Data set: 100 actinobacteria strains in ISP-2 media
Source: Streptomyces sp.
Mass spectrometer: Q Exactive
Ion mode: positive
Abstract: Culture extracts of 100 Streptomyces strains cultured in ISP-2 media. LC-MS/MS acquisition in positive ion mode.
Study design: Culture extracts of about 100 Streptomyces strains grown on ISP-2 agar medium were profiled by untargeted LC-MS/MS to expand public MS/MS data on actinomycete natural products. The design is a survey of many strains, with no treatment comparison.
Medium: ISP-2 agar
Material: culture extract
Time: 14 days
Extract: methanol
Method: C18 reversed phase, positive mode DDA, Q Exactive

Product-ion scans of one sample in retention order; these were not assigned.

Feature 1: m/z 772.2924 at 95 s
<pre>
640.2872  100
614.2717  28
641.2900  21
496.1608  16
414.1556  12
615.2741  4
622.2766  3
</pre>

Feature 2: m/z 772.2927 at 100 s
<pre>
640.2875  100
614.2719  27
641.2903  18
496.1613  15
414.1559  13
615.2736  4
514.1705  4
</pre>

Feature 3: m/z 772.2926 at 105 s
<pre>
640.2873  100
614.2719  27
641.2902  24
496.1609  16
414.1557  14
615.2730  5
622.2791  4
514.1718  3
</pre>

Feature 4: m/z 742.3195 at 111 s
<pre>
724.3089  100
742.3190  83
496.1618  33
414.1557  27
680.3184  25
725.3113  23
465.1796  15
585.3203  12
611.3340  12
706.3017  11
597.2440  7
662.3090  6
468.1654  5
298.0851  5
498.1762  5
707.3007  4
397.1295  4
497.1642  4
</pre>

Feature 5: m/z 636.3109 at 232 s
<pre>
453.2218  100
600.2903  60
454.2249  16
601.2933  15
427.2424  13
435.2115  10
162.0638  6
410.2153  5
582.2789  4
297.1214  3
</pre>

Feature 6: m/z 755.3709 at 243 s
<pre>
502.2770  100
472.2669  49
667.3558  33
484.2670  23
503.2791  19
431.2394  18
413.2295  17
476.2983  15
554.2715  14
637.3460  10
473.2702  9
668.3575  9
282.1554  8
719.3481  7
430.2553  7
528.2902  7
649.3449  6
446.2866  5
</pre>

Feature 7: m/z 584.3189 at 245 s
<pre>
299.1824  100
464.2614  20
273.2032  20
237.1343  9
300.1862  7
282.1557  6
401.2300  3
465.2641  3
</pre>

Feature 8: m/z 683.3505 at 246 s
<pre>
518.2717  100
447.2346  23
492.2928  20
519.2762  18
384.2029  17
683.3510  12
348.1664  10
501.2454  10
282.1557  9
300.1663  8
237.1344  8
120.0807  7
429.2234  4
412.1991  4
439.2430  3
448.2383  3
265.1293  3
419.2396  3
</pre>

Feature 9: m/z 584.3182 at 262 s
<pre>
299.1825  100
464.2615  23
273.2032  19
237.1345  8
300.1861  7
282.1560  5
401.2295  4
465.2647  4
</pre>

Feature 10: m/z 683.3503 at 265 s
<pre>
518.2717  100
492.2925  20
519.2749  16
447.2347  13
384.2027  10
683.3506  9
120.0807  5
237.1345  4
412.1977  4
501.2454  4
493.2955  3
</pre>

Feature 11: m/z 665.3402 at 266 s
<pre>
413.2294  100
456.2714  45
414.2321  13
439.2447  12
430.2923  12
395.2188  9
396.2020  8
578.3074  8
387.2498  8
348.1663  8
175.1228  8
457.2743  7
368.2077  7
282.1559  6
297.1343  6
621.3510  5
183.0877  4
500.2612  4
</pre>

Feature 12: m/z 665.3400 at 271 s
<pre>
413.2294  100
456.2718  45
414.2326  16
439.2452  15
578.3090  10
430.2922  10
387.2502  9
396.2016  8
395.2188  8
297.1345  7
368.2080  7
457.2748  6
621.3514  6
175.1230  6
348.1667  5
282.1562  5
462.2138  4
132.0806  4
</pre>

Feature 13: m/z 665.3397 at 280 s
<pre>
413.2294  100
456.2716  48
578.3082  15
414.2322  14
439.2448  12
387.2502  11
430.2923  10
396.2023  8
457.2768  7
282.1558  7
621.3505  6
300.1666  6
395.2191  6
175.1229  6
348.1662  6
297.1341  5
368.2085  5
500.2627  5
</pre>

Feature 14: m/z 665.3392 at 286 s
<pre>
413.2294  100
456.2715  39
439.2451  14
414.2321  13
578.3083  12
430.2922  9
300.1661  9
387.2504  9
396.2024  8
395.2188  7
175.1229  7
348.1661  7
282.1559  6
457.2757  6
621.3516  6
368.2083  5
297.1342  5
500.2983  4
</pre>

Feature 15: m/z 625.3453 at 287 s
<pre>
460.2665  100
446.2509  37
434.2873  21
420.2715  17
625.3453  14
461.2737  13
252.1342  12
251.1501  11
447.2307  9
443.2395  7
120.0807  7
140.0819  5
183.0877  5
147.0916  4
237.1338  4
421.2528  4
238.1186  4
362.1829  3
</pre>

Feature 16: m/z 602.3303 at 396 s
<pre>
299.2579  100
220.0369  24
300.2613  13
286.0685  6
268.0582  5
</pre>

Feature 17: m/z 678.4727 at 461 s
<pre>
537.4874  100
133.0859  59
291.2317  34
538.4906  21
247.2056  20
177.1121  16
165.0910  11
121.0648  8
131.0703  6
109.1012  6
147.0804  6
209.1174  5
123.1168  5
191.1066  5
292.2352  4
273.2210  4
123.0804  4
111.1168  4
</pre>

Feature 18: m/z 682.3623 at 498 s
<pre>
581.2426  100
637.3052  41
525.1800  27
584.2520  26
582.2465  21
638.3087  12
583.2490  9
528.1878  8
585.2532  7
640.3132  6
552.3304  6
527.1856  5
526.1832  5
123.0414  4
137.0570  4
393.0853  4
113.0595  3
496.2690  3
</pre>

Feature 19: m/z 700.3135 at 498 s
<pre>
659.2867  100
660.2900  25
700.3134  18
</pre>

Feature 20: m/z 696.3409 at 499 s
<pre>
581.2424  100
637.3048  30
525.1795  30
582.2456  18
638.3087  6
526.1828  5
469.1169  3
</pre>

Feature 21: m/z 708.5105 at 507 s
<pre>
551.3281  100
495.2657  72
607.3906  70
567.4960  28
552.3315  21
663.4542  17
608.3947  16
496.2689  10
568.4991  6
566.5214  6
439.2036  5
553.4819  5
664.4562  4
163.0748  3
</pre>

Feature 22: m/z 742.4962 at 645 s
<pre>
699.4566  100
601.4789  69
331.2605  29
164.0083  26
700.4604  23
427.2218  22
579.4972  17
602.4827  15
120.9660  14
742.4982  14
619.4887  5
580.5007  4
332.2636  3
600.5045  3
473.2273  3
579.5347  3
</pre>

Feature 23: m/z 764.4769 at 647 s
<pre>
764.4764  100
317.2061  18
167.9796  17
492.2458  17
226.9515  4
427.2218  4
226.0214  4
449.2026  3
493.2465  2
158.9635  2
721.4339  2
506.2599  2
318.2083  2
185.9899  1
123.0413  1
240.9660  1
166.0214  1
132.9867  1
</pre>

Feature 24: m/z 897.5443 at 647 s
<pre>
286.9901  100
897.5429  32
226.9513  12
762.5013  7
305.0004  4
158.9639  3
328.0164  3
287.9936  3
</pre>

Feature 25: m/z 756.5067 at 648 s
<pre>
713.4707  100
164.0082  69
615.4944  58
699.4568  54
120.9660  38
601.4803  31
345.2761  27
714.4751  27
331.2605  24
226.9513  20
756.5128  20
593.5501  19
441.2372  19
593.5122  17
616.4958  17
700.4603  16
615.5341  14
427.2224  13
</pre>
